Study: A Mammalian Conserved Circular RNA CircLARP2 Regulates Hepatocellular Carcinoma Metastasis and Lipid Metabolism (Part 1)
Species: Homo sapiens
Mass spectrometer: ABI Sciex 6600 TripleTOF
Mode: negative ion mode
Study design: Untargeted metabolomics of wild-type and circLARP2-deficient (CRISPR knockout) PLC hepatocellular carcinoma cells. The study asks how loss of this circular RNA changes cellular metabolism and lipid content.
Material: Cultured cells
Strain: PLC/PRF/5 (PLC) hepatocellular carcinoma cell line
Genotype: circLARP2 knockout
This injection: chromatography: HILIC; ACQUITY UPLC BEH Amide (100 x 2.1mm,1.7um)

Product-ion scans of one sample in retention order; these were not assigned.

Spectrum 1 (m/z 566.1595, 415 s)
# high (>50%)
61.9867
# low (<15%)
154.0676 / 161.0428 / 225.0873 / 276.9703 / 307.1131 / 329.0910 / 374.0523 / 375.0476 / 501.2116

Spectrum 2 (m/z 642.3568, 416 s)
# high (>50%)
642.3624
# low (<15%)
111.0186 / 305.0088 / 329.1445 / 337.0430 / 337.0559 / 381.0582 / 398.9863 / 632.0056 / 632.0550

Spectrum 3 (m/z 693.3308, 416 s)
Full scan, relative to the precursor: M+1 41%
# high (>50%)
693.3325
# low (<15%)
613.0115 / 625.3292 / 642.0811 / 642.3304 / 642.3589 / 648.2664 / 648.2842

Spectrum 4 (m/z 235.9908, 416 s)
# high (>50%)
59.0141 / 74.0260 / 93.0459
# mid (15-50%)
41.9982 / 61.9856 / 71.0143 / 81.0458 / 89.0241 / 119.9824 / 154.0605

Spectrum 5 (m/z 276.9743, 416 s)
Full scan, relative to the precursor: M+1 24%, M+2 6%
# high (>50%)
78.9595 / 120.9633
# mid (15-50%)
62.9663 / 71.0155 / 72.9948 / 96.9654

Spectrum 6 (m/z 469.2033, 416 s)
# high (>50%)
183.0449
# mid (15-50%)
96.9613 / 128.0352 / 227.1092 / 276.9843 / 324.1238 / 350.1067

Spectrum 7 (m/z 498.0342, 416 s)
# high (>50%)
154.0605 / 307.1204 / 321.1280
# mid (15-50%)
276.9632 / 321.1129 / 343.0985

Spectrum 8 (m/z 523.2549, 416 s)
# high (>50%)
93.0445 / 225.0999 / 381.0608

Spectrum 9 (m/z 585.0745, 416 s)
# high (>50%)
585.0737
# mid (15-50%)
225.0936 / 276.9679 / 424.9650 / 424.9939 / 523.2745

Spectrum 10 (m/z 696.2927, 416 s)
# high (>50%)
475.2086
# mid (15-50%)
254.1058 / 254.1148 / 475.1872 / 664.1214
# low (<15%)
114.0174 / 119.0285 / 408.0154

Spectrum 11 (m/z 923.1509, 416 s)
# high (>50%)
923.1474
# mid (15-50%)
475.1994 / 475.2178 / 572.1153 / 679.0912 / 696.2693 / 696.2879
# low (<15%)
254.1148 / 572.0917 / 664.1069

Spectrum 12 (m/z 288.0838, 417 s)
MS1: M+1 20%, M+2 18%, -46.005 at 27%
# high (>50%)
88.0417 / 113.0337 / 115.0052 / 133.0163 / 154.0623
# mid (15-50%)
61.9801 / 61.9934 / 96.0145 / 110.0229 / 132.0328

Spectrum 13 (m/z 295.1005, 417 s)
# high (>50%)
154.0605
# mid (15-50%)
74.0248 / 78.9570 / 88.0378 / 110.0259 / 137.0378

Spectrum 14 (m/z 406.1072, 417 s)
# high (>50%)
61.9912 / 100.0404 / 119.0347 / 321.1205
# mid (15-50%)
59.0185 / 88.0470 / 101.0210 / 307.1031 / 321.1406

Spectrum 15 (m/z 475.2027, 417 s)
# high (>50%)
59.0141 / 100.0390 / 119.0301
# mid (15-50%)
89.0214 / 101.0252 / 114.0549 / 167.0862 / 168.0229 / 210.1280 / 225.0978

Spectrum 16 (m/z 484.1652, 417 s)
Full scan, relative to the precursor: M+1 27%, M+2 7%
# high (>50%)
154.0640
# mid (15-50%)
307.1006 / 329.0909
# low (<15%)
86.0270 / 100.0432 / 101.0266 / 119.0316 / 119.0408 / 160.0599 / 239.0637

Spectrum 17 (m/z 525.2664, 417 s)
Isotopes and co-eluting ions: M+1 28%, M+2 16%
# high (>50%)
154.0605 / 451.2615 / 495.2523
# mid (15-50%)
119.0301 / 195.0409 / 211.1130 / 307.1080 / 323.0193 / 329.0909 / 329.1113

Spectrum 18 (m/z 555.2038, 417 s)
# high (>50%)
225.0999
# low (<15%)
86.0217 / 154.0640 / 195.0488 / 213.0836 / 226.1003 / 307.1080 / 555.2022

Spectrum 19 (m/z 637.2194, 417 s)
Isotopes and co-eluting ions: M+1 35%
# high (>50%)
307.1204
# mid (15-50%)
225.1062
# low (<15%)
133.0147 / 145.0673 / 154.0640 / 160.0688 / 220.0770 / 308.1283 / 329.0909 / 525.2532

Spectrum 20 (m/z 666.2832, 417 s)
# high (>50%)
666.2813
# mid (15-50%)
307.1129 / 637.2123
# low (<15%)
160.0652 / 261.1310 / 400.1715 / 400.1883 / 637.2584 / 649.2575

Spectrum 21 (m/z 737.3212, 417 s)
# high (>50%)
737.3273
# mid (15-50%)
666.2704
# low (<15%)
141.0156 / 637.2761 / 655.0563 / 656.0564 / 667.0468 / 678.0224 / 719.2925

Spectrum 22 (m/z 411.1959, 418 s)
# high (>50%)
154.0641
# mid (15-50%)
145.0978 / 381.1705 / 381.1815
# low (<15%)
78.9583 / 120.9788 / 132.0538 / 138.9856 / 158.1334 / 171.0086

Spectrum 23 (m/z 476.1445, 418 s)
# high (>50%)
146.0489
# mid (15-50%)
100.0362 / 307.1081 / 374.1691

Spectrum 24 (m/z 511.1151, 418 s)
# high (>50%)
272.0974 / 304.0647
# mid (15-50%)
128.0272 / 179.0500 / 204.9802 / 254.0700 / 272.0742 / 304.0402 / 511.1220

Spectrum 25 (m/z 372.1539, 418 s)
# high (>50%)
59.0141 / 195.0468
# mid (15-50%)
78.9571 / 155.0720 / 227.1092

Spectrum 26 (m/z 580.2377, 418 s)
# high (>50%)
179.0613 / 281.0942 / 341.1052 / 372.1496 / 383.1180 / 580.2337
# mid (15-50%)
221.0704 / 228.0610 / 328.1281 / 492.1863

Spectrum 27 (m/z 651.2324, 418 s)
# high (>50%)
307.1154 / 651.2318
# mid (15-50%)
119.0347 / 321.1230 / 604.0753

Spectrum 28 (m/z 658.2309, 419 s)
# high (>50%)
154.0606 / 161.0445 / 321.1356
# mid (15-50%)
385.0733 / 481.0371 / 552.1670 / 651.3430

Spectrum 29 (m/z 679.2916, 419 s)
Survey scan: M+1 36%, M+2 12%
# high (>50%)
679.2890
# mid (15-50%)
635.2629
# low (<15%)
133.0082 / 458.2161 / 547.1859 / 555.9905 / 578.2317 / 591.2246 / 617.2316 / 649.2683

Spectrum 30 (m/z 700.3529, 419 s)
# high (>50%)
342.1024 / 679.2927 / 700.3464
# mid (15-50%)
281.0848 / 341.0974 / 635.2629 / 680.2819
# low (<15%)
154.0606 / 155.0423 / 179.0500
